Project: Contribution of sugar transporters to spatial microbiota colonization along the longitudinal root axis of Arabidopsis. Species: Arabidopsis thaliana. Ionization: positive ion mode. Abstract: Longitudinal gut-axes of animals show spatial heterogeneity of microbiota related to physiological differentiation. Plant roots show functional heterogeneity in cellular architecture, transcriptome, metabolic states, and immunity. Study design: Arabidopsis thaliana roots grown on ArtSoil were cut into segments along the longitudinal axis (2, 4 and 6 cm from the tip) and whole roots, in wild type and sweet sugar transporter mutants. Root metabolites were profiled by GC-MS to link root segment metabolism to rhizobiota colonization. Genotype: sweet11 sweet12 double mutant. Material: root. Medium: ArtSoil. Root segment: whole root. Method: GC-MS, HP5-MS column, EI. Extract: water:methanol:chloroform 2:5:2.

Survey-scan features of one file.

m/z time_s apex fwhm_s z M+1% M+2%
250.1 1435 3.7e3 2 - - -
239.1 1435 3.6e3 3 - - -
315.2 1435 3.4e3 3 - - -
242.1 1435 3.2e3 2 - - -
222.1 1435 2.7e3 3 - - -
271.1 1435 2.6e3 2 - - -
184.1 1435 2.6e3 2 - - -
245.2 1436 1.3e4 2 1 25 -
274.2 1436 1.0e4 2 - - -
179.1 1436 8.8e3 3 - - -
205.1 1436 8.3e3 2 - - -
367.3 1436 7.0e3 2 - - -
216.2 1436 6.1e3 2 - - -
301.2 1436 5.4e3 2 - - -
254.1 1436 4.7e3 4 - - -
188.1 1436 4.6e3 2 - - -
211.1 1436 4.2e3 2 - - -
269.1 1436 3.9e3 3 - - -
68.0 1436 3.6e3 3 - - -
170.0 1436 3.3e3 3 - - -
198.1 1436 3.2e3 2 - - -
297.2 1436 3.1e3 3 - - -
458.4 1436 2.9e3 2 - - -
285.2 1436 2.9e3 2 - - -
328.2 1436 3.6e3 3 - - -
232.1 1436 3.4e3 3 - - -
215.1 1441 3.4e3 2 - - -
222.0 1462 2.5e3 9 - - -
429.1 1463 4.6e3 10 - - -
295.1 1463 4.2e3 6 1 30 -
221.1 1463 1.0e4 9 - - -
355.1 1463 7.8e3 11 1 38 -
484.4 1465 3.1e3 3 1 43 -
221.1 1480 2.2e4 3 1 22 15
429.1 1480 1.2e4 3 - - -
341.0 1480 8.0e3 4 1 31 -
204.1 1480 7.4e3 4 - - -
503.2 1480 4.7e3 3 1 50 -
205.0 1480 3.7e3 4 - - -
369.1 1480 3.7e3 3 - - -
415.0 1480 2.8e3 3 - - -
355.1 1481 1.9e4 3 1 35 24
295.1 1481 7.5e3 3 1 32 -
169.0 1481 3.4e3 4 - - -
271.1 1481 2.5e3 4 1 31 -
430.1 1481 6.4e3 3 - - -
437.2 1481 3.2e3 3 1 36 30
361.2 1481 1.4e4 3 1 36 20
431.1 1481 3.8e3 3 1 40 15
97.0 1482 2.8e3 22 - - -
71.1 1496 4.7e3 4 - - -
85.1 1496 4.4e3 4 - - -
192.0 1497 5.3e3 4 - - -
238.1 1497 4.5e3 3 - - -
97.0 1497 3.2e3 38 - - -
219.1 1497 9.0e3 3 1 23 -
236.1 1497 9.0e3 3 - - -
488.4 1497 5.3e3 2 1 45 -
179.0 1497 8.7e3 3 1 21 13
237.0 1497 3.8e3 3 - - -
177.0 1497 2.8e3 62 - - -
97.0 1526 2.6e3 52 - - -
129.0 1527 5.5e3 10 - - -
222.0 1550 4.1e3 3 - - -
503.1 1550 3.4e3 4 - - -
430.1 1550 4.4e3 4 - - -
431.1 1550 2.9e3 4 1 34 18
221.1 1550 1.5e4 4 - - -
295.1 1550 5.7e3 4 1 34 -
356.1 1550 5.0e3 4 - - -
429.1 1551 8.6e3 4 - - -
223.0 1551 2.7e3 4 - - -
342.0 1551 2.5e3 7 - - -
357.1 1551 3.6e3 4 - - -
355.1 1551 1.3e4 4 - - -
369.1 1551 2.8e3 4 - - -
316.2 1556 7.7e3 3 - - -
175.1 1557 3.7e3 6 - - -
219.0 1593 3.8e3 4 - - -
576.5 1594 2.8e3 3 1 46 -
